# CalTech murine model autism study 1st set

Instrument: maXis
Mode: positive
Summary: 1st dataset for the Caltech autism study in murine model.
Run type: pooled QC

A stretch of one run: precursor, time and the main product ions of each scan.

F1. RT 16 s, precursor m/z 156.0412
++ (4-15%):
88.9759	137.0541	140.1418	93.0432	112.9794	138.0676	150.9546	111.9817
+++ (15-50%):
129.9959	132.9589
++++ (50-100%):
110.0689	156.0401

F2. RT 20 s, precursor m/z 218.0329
++ (4-15%):
209.9808	140.0005	159.0734	100.9897	154.9428	174.9453	176.9708	148.9795	197.0133	147.0007	210.9895	167.9719	191.9682	133.9603
+++ (15-50%):
158.9958	134.9967	112.9832	156.9700	208.9962	155.9759	132.9579	212.9950	101.0286	157.9752
++++ (50-100%):
116.9851	177.0102	195.0185	98.9749

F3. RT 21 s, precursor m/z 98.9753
+ (0-4%):
87.0052
++++ (50-100%):
98.9752

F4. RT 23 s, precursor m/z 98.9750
++++ (50-100%):
98.9748

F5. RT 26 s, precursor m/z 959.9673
+ (0-4%):
831.0546
++ (4-15%):
145.1007	782.3915	714.3525	247.9324	296.9115	476.1035	490.4108	832.2643	280.0062	432.8414	651.9332	238.9600	714.8615	727.3192	770.6528	845.6746	848.8958	922.0097	955.9769	752.7589	843.7418	679.8216	946.5372
++++ (50-100%):
959.9690

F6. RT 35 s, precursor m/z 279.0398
++ (4-15%):
116.9824	225.0274	100.9712	175.0040	255.0304	132.1034	207.0272	155.9711	172.9886	84.0396	190.9203	232.9715	251.0760	277.0342	193.0018	271.0535	188.9855	209.9755	230.8862	209.9228
+++ (15-50%):
158.9982	237.0288	196.0013	196.0214	171.9846
++++ (50-100%):
195.0173	98.9743	177.0077

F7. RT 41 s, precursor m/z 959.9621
++ (4-15%):
656.6379	691.8514	245.9342	319.9925	566.8882	569.0534	409.0896	545.9380	597.3053	692.8684	735.8837	852.7935	882.4545	642.7953	887.8049	957.9633	758.8074	877.2640	831.1177	874.8664	833.7858
++++ (50-100%):
959.9753

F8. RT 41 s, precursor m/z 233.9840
++ (4-15%):
192.9242	209.9867	218.9583	142.9548	133.9181	156.9592	208.0104	225.0299	193.0322	195.0014	160.9922	177.0115	191.9588	217.0327	181.0106	131.9299	127.0225	165.0063	172.9495
+++ (15-50%):
150.9683	174.9715	128.9856	98.9716	146.9982	207.0187	88.0095
++++ (50-100%):
192.9791	132.9585

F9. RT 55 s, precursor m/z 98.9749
++ (4-15%):
87.0036	96.0071
++++ (50-100%):
98.9743

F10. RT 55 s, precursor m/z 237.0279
++ (4-15%):
207.0185	210.9698	194.9713	206.9086	111.9836	194.9915	196.9963	211.0547	132.9542	209.9791	223.1089	214.9904	164.9764	212.9539	186.9382	160.0034	81.0673	99.0340
+++ (15-50%):
158.9949	155.9747	116.9846
++++ (50-100%):
177.0051	195.0168	98.9737

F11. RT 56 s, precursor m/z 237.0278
++ (4-15%):
175.9719	98.9728	192.9824	157.9633	143.0517	201.0249	218.0413	213.0070	100.9963	158.9754	172.0730	197.0027	183.0173	209.9816	193.9754	196.9188	197.0311	217.9754	173.0139	173.9772	132.9574	190.9797	191.0187
+++ (15-50%):
158.9975	116.9851	237.0311
++++ (50-100%):
177.0086	195.0167

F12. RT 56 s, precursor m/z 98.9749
+ (0-4%):
99.2393
++ (4-15%):
97.9705
++++ (50-100%):
98.9750

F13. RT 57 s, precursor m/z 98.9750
+ (0-4%):
87.0046
++++ (50-100%):
98.9746

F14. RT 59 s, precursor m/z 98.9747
+ (0-4%):
97.9929	98.0391
++++ (50-100%):
98.9745

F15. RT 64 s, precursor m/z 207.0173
++ (4-15%):
117.0342	171.1010	200.9857	161.9310	179.0221	123.9637	145.0102	116.9859	177.0080	180.0439	149.0651	134.9946	205.0154	116.9612	170.9654	98.9764	162.0091	185.0123	165.0521
+++ (15-50%):
189.0082	178.9691	152.9838	164.9792	183.0267	161.0101	196.0204	146.9907
++++ (50-100%):
207.0170

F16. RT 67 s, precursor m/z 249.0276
++ (4-15%):
191.0073	141.9961	177.0153	231.8921	236.8996	98.9747	188.9970	219.1320	208.0205	159.0083	209.9776	161.0079	166.9208	183.0203	225.0183	127.9524	192.8885
+++ (15-50%):
100.9908	178.9848
++++ (50-100%):
207.0163

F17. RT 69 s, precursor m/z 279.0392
++ (4-15%):
196.0307	222.9472	149.0265	235.9972	146.9976	218.1398	170.9765	189.0028	277.0037	201.0968	158.0092	154.9386	184.9566	104.9895	209.9547	193.0345	225.0285	156.8834	200.0173	208.9392	261.0444	227.1105
+++ (15-50%):
98.9749	237.0247	158.9983	134.9956
++++ (50-100%):
195.0166	177.0052

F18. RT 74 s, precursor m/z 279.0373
++ (4-15%):
207.0247	266.9338	258.9769	194.9847	180.9868	256.9605	158.9987	210.9689	176.0220	213.9220	134.9981	215.1777	150.0560	220.0260	216.9927	238.9668	182.9904	218.9557	241.9578	149.0245	154.0792	254.9077
+++ (15-50%):
98.9750	198.9679	219.0175
++++ (50-100%):
177.0049	195.0179	237.0280

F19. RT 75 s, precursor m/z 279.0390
++ (4-15%):
176.9686	208.0008	237.9450	125.1255	204.9686	261.2169	160.0245	160.9934	173.1006	225.0266	145.0130	194.8854	236.9598	242.9358	133.9660	192.0007	218.9470
+++ (15-50%):
177.0044	237.0353	189.0095	116.9855	207.0168	277.2155	218.0110	213.0025
++++ (50-100%):
158.9976	195.0157	98.9736

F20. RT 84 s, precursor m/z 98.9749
++ (4-15%):
82.5185
++++ (50-100%):
98.9748

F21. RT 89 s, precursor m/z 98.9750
+ (0-4%):
98.5375	97.9912
++ (4-15%):
97.9659
++++ (50-100%):
98.9747

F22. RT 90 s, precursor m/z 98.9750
+ (0-4%):
97.9671
++ (4-15%):
98.5105	99.1786
++++ (50-100%):
98.9754

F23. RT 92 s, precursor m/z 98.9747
++ (4-15%):
99.0949	98.9540
++++ (50-100%):
98.9749

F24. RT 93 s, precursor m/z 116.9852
+++ (15-50%):
116.9855
++++ (50-100%):
98.9742

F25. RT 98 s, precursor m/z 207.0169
++ (4-15%):
100.9892	131.0907	196.9990	161.9770	100.9689	178.9615	144.9547	152.9673	125.9851	180.9970	164.0287	177.0144	184.9569	143.9900	158.9707	163.0166	176.9883	188.9237	144.9808	185.0292	195.9649
+++ (15-50%):
183.0233	98.9757	134.9940	142.9993	166.9604	116.9883
++++ (50-100%):
207.0188

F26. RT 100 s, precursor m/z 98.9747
++++ (50-100%):
98.9758

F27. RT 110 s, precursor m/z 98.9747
++++ (50-100%):
98.9749

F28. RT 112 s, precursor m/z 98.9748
++ (4-15%):
97.9901
++++ (50-100%):
98.9751

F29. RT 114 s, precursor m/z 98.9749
++++ (50-100%):
98.9747

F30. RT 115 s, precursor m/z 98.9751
++ (4-15%):
98.0135
++++ (50-100%):
98.9743

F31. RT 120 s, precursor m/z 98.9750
+ (0-4%):
99.0071	97.9681	99.0923
++++ (50-100%):
98.9743

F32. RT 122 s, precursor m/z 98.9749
++++ (50-100%):
98.9744

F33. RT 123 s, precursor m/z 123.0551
++ (4-15%):
80.0487
++++ (50-100%):
123.0549

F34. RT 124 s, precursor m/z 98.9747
++ (4-15%):
89.0881
++++ (50-100%):
98.9748

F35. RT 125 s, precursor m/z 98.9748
+ (0-4%):
97.0270	96.5289
++++ (50-100%):
98.9751

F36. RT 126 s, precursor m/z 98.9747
+ (0-4%):
97.9696
++++ (50-100%):
98.9754

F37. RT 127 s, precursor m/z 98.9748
++ (4-15%):
77.9994
++++ (50-100%):
98.9760

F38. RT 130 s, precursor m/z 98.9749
++ (4-15%):
96.5277
++++ (50-100%):
98.9748

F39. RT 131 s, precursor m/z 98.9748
+ (0-4%):
98.4228
++ (4-15%):
97.9958
++++ (50-100%):
98.9743

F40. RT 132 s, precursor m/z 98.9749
++++ (50-100%):
98.9751

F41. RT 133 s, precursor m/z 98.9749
+ (0-4%):
98.5093	98.0566
++++ (50-100%):
98.9750

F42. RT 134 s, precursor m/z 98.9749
++++ (50-100%):
98.9748

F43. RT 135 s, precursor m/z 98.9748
+ (0-4%):
96.0086
++++ (50-100%):
98.9747

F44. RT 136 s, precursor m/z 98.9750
+ (0-4%):
98.0590
++++ (50-100%):
98.9748

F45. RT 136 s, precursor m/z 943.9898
+ (0-4%):
654.6085
++ (4-15%):
800.0540	769.6393	410.8332	499.8473	835.5463	586.8077	516.8317	661.9061	724.9290	568.8647	654.6379
++++ (50-100%):
943.9971

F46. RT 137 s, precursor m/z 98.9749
++++ (50-100%):
98.9749

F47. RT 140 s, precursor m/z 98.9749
+ (0-4%):
98.9526
++++ (50-100%):
98.9750

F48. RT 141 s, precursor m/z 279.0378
++ (4-15%):
196.0195	188.9961	191.0190	219.0116	230.8793	116.9847	149.9098	144.9551	225.0212	147.1171	159.9927	175.9849	229.1033	143.0000	236.1229	176.0242	237.9789	134.9945	217.9981	220.0523	191.9724	197.0106	209.0123
+++ (15-50%):
98.9767	237.0231
++++ (50-100%):
195.0178	177.0045	158.9971

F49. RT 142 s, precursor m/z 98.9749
+ (0-4%):
99.0989
++++ (50-100%):
98.9758

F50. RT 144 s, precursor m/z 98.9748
+ (0-4%):
98.0240	98.9418	98.8709
++++ (50-100%):
98.9747

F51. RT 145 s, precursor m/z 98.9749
+ (0-4%):
98.0606	98.9513	98.8645	99.0622
++++ (50-100%):
98.9748
